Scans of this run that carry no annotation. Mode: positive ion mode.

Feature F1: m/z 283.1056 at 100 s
283.108 : 1000
86.094 : 311
84.960 : 297
116.073 : 279
154.074 : 212
197.133 : 180
129.099 : 176
192.786 : 158
194.131 : 153
228.155 : 153
231.151 : 153
187.093 : 149
84.077 : 144
212.141 : 140
203.096 : 135
95.061 : 131
196.158 : 131
134.097 : 126
214.136 : 126
164.068 : 122
166.064 : 122
199.013 : 122

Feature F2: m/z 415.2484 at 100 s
219.110 : 1000
415.255 : 618
316.186 : 490
237.121 : 327
197.128 : 296
183.149 : 238
211.146 : 192
169.133 : 161
256.143 : 125
284.139 : 119
159.092 : 113
320.125 : 109
86.096 : 106
317.191 : 106
310.212 : 95
110.071 : 90
125.072 : 79
220.115 : 69
132.081 : 68
98.059 : 67
144.079 : 62
397.233 : 57

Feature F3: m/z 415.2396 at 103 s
219.111 : 1000
316.188 : 393
237.122 : 321
197.128 : 217
211.146 : 153
169.133 : 121
183.149 : 110
310.214 : 106
220.118 : 104
317.194 : 94
86.094 : 79
110.071 : 78
318.165 : 77
136.075 : 55
244.129 : 45
140.069 : 44
316.149 : 38
84.078 : 38
215.132 : 37
244.162 : 35
353.178 : 34
284.143 : 34

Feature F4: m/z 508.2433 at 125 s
508.242 : 1000
110.068 : 559
227.109 : 169
419.195 : 117
86.095 : 103
391.203 : 87
111.071 : 35
83.059 : 33
136.073 : 32
209.098 : 30
215.136 : 30
420.203 : 27
129.096 : 26
490.232 : 25
93.043 : 25
84.078 : 24
279.130 : 22
314.166 : 20
156.074 : 17
181.097 : 17
120.078 : 16
506.253 : 16

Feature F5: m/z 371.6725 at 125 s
136.073 : 1000
185.126 : 469
320.167 : 201
292.169 : 163
86.094 : 145
137.076 : 124
133.058 : 120
119.046 : 98
186.125 : 97
233.126 : 95
252.136 : 93
110.071 : 86
115.083 : 79
84.079 : 71
91.051 : 71
129.099 : 69
275.150 : 69
76.037 : 67
140.105 : 67
157.106 : 62
272.130 : 61
239.100 : 59

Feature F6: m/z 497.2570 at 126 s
230.107 : 1000
155.076 : 169
127.082 : 146
497.256 : 117
231.109 : 90
268.156 : 45
240.165 : 43
213.079 : 40
86.093 : 31
343.186 : 29
133.057 : 26
156.080 : 23
128.087 : 19
365.209 : 14
129.098 : 13
250.148 : 12
232.110 : 11
269.156 : 11
244.124 : 10
84.076 : 10
183.142 : 10

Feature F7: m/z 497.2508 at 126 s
230.103 : 1000
155.074 : 190
127.081 : 187
231.106 : 107
497.248 : 101
268.152 : 46
133.054 : 38
240.160 : 35
86.093 : 35
365.201 : 34
213.078 : 33
343.184 : 22
244.120 : 19
232.109 : 14
222.154 : 14
156.077 : 12
250.149 : 12
241.163 : 11

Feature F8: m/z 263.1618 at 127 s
120.075 : 1000
116.065 : 641
86.092 : 625
157.127 : 599
244.155 : 571
171.103 : 130
147.106 : 118
84.075 : 110
185.121 : 80
245.150 : 80
121.077 : 76
129.095 : 75
103.050 : 53
130.081 : 53
110.065 : 51
126.050 : 49
226.148 : 45
158.129 : 35
117.070 : 32
104.054 : 30
234.133 : 25
183.059 : 24

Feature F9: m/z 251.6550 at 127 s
86.092 : 1000
84.076 : 710
129.096 : 675
84.041 : 418
110.064 : 229
227.104 : 225
210.102 : 155
156.073 : 119
242.180 : 109
166.051 : 104
101.107 : 94
120.079 : 93
238.123 : 90
102.049 : 89
130.037 : 76
232.087 : 76
148.049 : 70
127.080 : 67
147.110 : 65
167.060 : 65
111.087 : 55
135.079 : 55

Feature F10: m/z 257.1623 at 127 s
116.064 : 1000
84.077 : 794
129.095 : 742
186.115 : 569
86.092 : 347
147.106 : 192
130.080 : 164
110.067 : 121
187.119 : 106
169.090 : 105
196.126 : 75
84.042 : 72
185.159 : 72
112.069 : 62
85.061 : 55
141.099 : 54
210.156 : 50
113.066 : 49
168.106 : 48
213.149 : 47
156.069 : 44
168.130 : 44

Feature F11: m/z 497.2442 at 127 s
230.101 : 1000
155.072 : 138
231.103 : 110
127.079 : 101
497.245 : 101
268.150 : 50
240.157 : 38
86.091 : 28
213.074 : 24
343.179 : 19
365.195 : 18
133.052 : 12
250.143 : 11
232.105 : 11

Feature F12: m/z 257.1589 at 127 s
129.094 : 1000
84.076 : 644
116.063 : 643
86.092 : 353
186.114 : 292
130.080 : 175
110.064 : 86
147.105 : 62
84.038 : 57
85.060 : 53
101.102 : 52
227.100 : 48
169.081 : 44
187.115 : 40
168.106 : 39
231.171 : 38
85.075 : 36
250.139 : 33
156.070 : 32
139.077 : 31
126.065 : 30
133.053 : 29

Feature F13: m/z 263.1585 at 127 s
120.074 : 1000
116.063 : 561
86.092 : 345
157.124 : 321
244.151 : 220
147.106 : 107
121.076 : 65
103.047 : 62
84.075 : 59
129.094 : 57
130.080 : 47
117.068 : 46
226.138 : 34
107.043 : 31
98.054 : 29
126.046 : 29
91.047 : 25
166.075 : 24
171.101 : 24
195.104 : 24
175.117 : 23
185.123 : 23

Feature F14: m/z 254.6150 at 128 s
110.065 : 1000
84.040 : 938
227.102 : 688
116.064 : 414
129.095 : 414
86.091 : 245
84.076 : 199
143.108 : 195
186.112 : 139
251.135 : 119
166.051 : 100
209.092 : 100
120.074 : 77
83.051 : 71
141.056 : 69
199.103 : 66
228.100 : 66
136.066 : 58
169.083 : 58
185.154 : 51
111.068 : 49
85.042 : 46

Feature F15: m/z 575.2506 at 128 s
575.250 : 1000
331.141 : 505
428.190 : 448
245.114 : 439
120.074 : 329
217.120 : 242
226.106 : 183
213.111 : 167
470.213 : 112
216.086 : 108
429.193 : 108
332.144 : 75
234.096 : 69
216.113 : 66
126.046 : 49
195.104 : 48
244.116 : 48
218.126 : 48
198.111 : 47
342.166 : 45
98.054 : 43
115.079 : 43

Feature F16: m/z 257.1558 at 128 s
116.063 : 1000
84.075 : 924
129.091 : 780
186.110 : 514
86.091 : 186
110.063 : 181
84.039 : 170
120.071 : 122
117.065 : 82
141.090 : 80
187.113 : 80
96.075 : 75
227.121 : 71
169.083 : 68
177.118 : 66
130.077 : 65
170.048 : 65
116.103 : 62
253.121 : 57
194.083 : 55
112.066 : 54
167.987 : 54

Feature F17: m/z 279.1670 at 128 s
116.062 : 1000
129.093 : 748
84.073 : 437
86.091 : 254
256.150 : 229
230.135 : 158
84.038 : 157
110.062 : 111
270.175 : 107
212.123 : 103
185.148 : 102
155.107 : 97
130.097 : 95
223.055 : 90
117.066 : 81
117.095 : 74
181.123 : 70
186.110 : 70
195.100 : 66
244.147 : 62
210.152 : 60
260.161 : 58

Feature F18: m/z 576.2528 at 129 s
314.146 : 1000
576.252 : 583
217.102 : 378
110.062 : 354
419.686 : 323
266.102 : 293
155.080 : 261
428.180 : 244
235.100 : 211
331.135 : 193
363.148 : 193
120.070 : 178
245.108 : 170
420.187 : 158
315.148 : 153
468.206 : 125
249.078 : 113
207.107 : 98
405.691 : 85
573.267 : 82
468.709 : 79
101.061 : 67

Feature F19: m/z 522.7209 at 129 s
332.117 : 1000
86.089 : 868
148.048 : 341
129.090 : 292
242.130 : 223
131.108 : 201
84.074 : 188
356.154 : 179
333.121 : 178
84.037 : 148
235.074 : 146
102.045 : 144
157.084 : 139
521.191 : 125
472.203 : 119
185.076 : 113
240.115 : 112
522.725 : 109
391.692 : 102
405.687 : 100
187.093 : 97
239.130 : 91

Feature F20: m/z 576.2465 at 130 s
314.142 : 1000
576.246 : 504
217.098 : 351
110.061 : 308
266.100 : 294
419.680 : 289
288.164 : 224
155.078 : 214
235.096 : 206
468.202 : 162
363.145 : 159
315.143 : 157
420.182 : 143
428.174 : 127
245.105 : 114
249.076 : 109
331.132 : 108
86.088 : 102
468.703 : 100
573.262 : 84
120.069 : 83
207.105 : 69

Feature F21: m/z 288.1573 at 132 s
86.086 : 1000
175.086 : 261
171.092 : 228
118.071 : 83
288.157 : 72
129.087 : 67
143.100 : 62
87.089 : 46
176.090 : 23
172.095 : 19
157.078 : 17
130.049 : 13
120.066 : 10

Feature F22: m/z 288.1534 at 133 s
86.085 : 1000
175.084 : 209
171.089 : 195
118.070 : 94
129.084 : 81
288.151 : 54
87.088 : 44
143.099 : 44
120.064 : 22
130.046 : 22
176.087 : 18
157.077 : 16
84.033 : 16
245.096 : 14
172.091 : 13
243.137 : 11

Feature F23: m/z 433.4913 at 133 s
388.118 : 1000
217.090 : 488
110.056 : 306
221.074 : 237
314.129 : 183
86.084 : 173
285.064 : 168
413.106 : 162
101.058 : 146
310.100 : 140
296.121 : 137
84.033 : 135
389.120 : 129
374.121 : 126
193.083 : 113
319.785 : 109
183.125 : 96
266.089 : 86
427.821 : 85
199.080 : 83
324.096 : 79
165.054 : 77

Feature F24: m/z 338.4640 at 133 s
244.130 : 1000
110.054 : 656
84.068 : 288
226.095 : 262
129.083 : 225
147.091 : 213
240.091 : 177
217.101 : 147
274.114 : 147
312.107 : 143
298.111 : 139
130.067 : 123
120.063 : 113
266.122 : 108
245.129 : 105
245.096 : 100
226.119 : 92
104.037 : 89
184.081 : 88
198.076 : 72
320.120 : 64
115.069 : 64

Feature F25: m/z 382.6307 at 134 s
244.130 : 1000
167.057 : 396
196.032 : 309
259.037 : 302
195.048 : 269
217.101 : 209
102.039 : 185
84.032 : 160
147.091 : 148
185.065 : 134
110.055 : 127
342.133 : 126
84.068 : 119
245.133 : 115
363.125 : 102
286.132 : 98
277.045 : 96
129.083 : 95
178.024 : 93
245.093 : 90
130.068 : 85
213.055 : 82

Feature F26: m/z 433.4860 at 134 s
388.112 : 1000
217.087 : 440
110.055 : 394
314.125 : 224
221.072 : 224
86.083 : 221
101.056 : 189
285.060 : 177
296.118 : 174
389.114 : 145
84.031 : 139
356.119 : 132
165.053 : 109
183.123 : 108
310.096 : 103
181.070 : 101
374.118 : 97
319.783 : 97
193.081 : 93
413.102 : 88
324.095 : 85
266.085 : 84

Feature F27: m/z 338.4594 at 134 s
244.127 : 1000
110.054 : 613
84.067 : 287
226.092 : 281
147.089 : 207
129.081 : 200
240.088 : 185
120.061 : 146
217.098 : 144
312.103 : 136
274.110 : 129
298.107 : 122
130.066 : 112
104.036 : 107
245.128 : 103
266.119 : 101
184.078 : 86
245.093 : 85
86.083 : 69
198.074 : 68
115.068 : 56
250.091 : 53

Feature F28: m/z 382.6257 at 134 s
244.127 : 1000
167.055 : 408
196.030 : 304
195.044 : 304
259.034 : 243
217.098 : 227
102.038 : 189
110.053 : 181
84.067 : 178
84.031 : 176
147.090 : 155
185.063 : 145
245.129 : 123
213.053 : 121
178.022 : 114
342.129 : 113
363.119 : 112
277.042 : 109
286.128 : 101
120.062 : 100
130.065 : 95
245.091 : 94

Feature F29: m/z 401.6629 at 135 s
244.091 : 1000
136.053 : 604
84.067 : 495
147.053 : 299
129.082 : 273
299.161 : 219
338.795 : 165
227.067 : 128
130.028 : 113
245.092 : 103
396.196 : 91
91.039 : 90
181.104 : 89
119.030 : 87
110.052 : 77
183.119 : 71
261.083 : 68
84.030 : 68
339.127 : 65
155.094 : 57
244.130 : 53
86.082 : 53

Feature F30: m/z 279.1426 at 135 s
116.052 : 1000
129.081 : 669
230.114 : 324
84.067 : 306
86.082 : 255
256.125 : 107
84.030 : 80
117.054 : 52
212.108 : 48
208.125 : 46
185.136 : 42
270.140 : 38
130.082 : 38
197.133 : 38
183.120 : 35
231.115 : 30
120.063 : 30
210.126 : 29
229.115 : 27
139.065 : 24
213.122 : 24
227.100 : 23

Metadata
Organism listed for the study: Escherichia coli
Mass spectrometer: maXis 4G
This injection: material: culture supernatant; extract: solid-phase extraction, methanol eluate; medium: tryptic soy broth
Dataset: AMG Bloom Attack
Keywords: bacteria, cultures, bloom
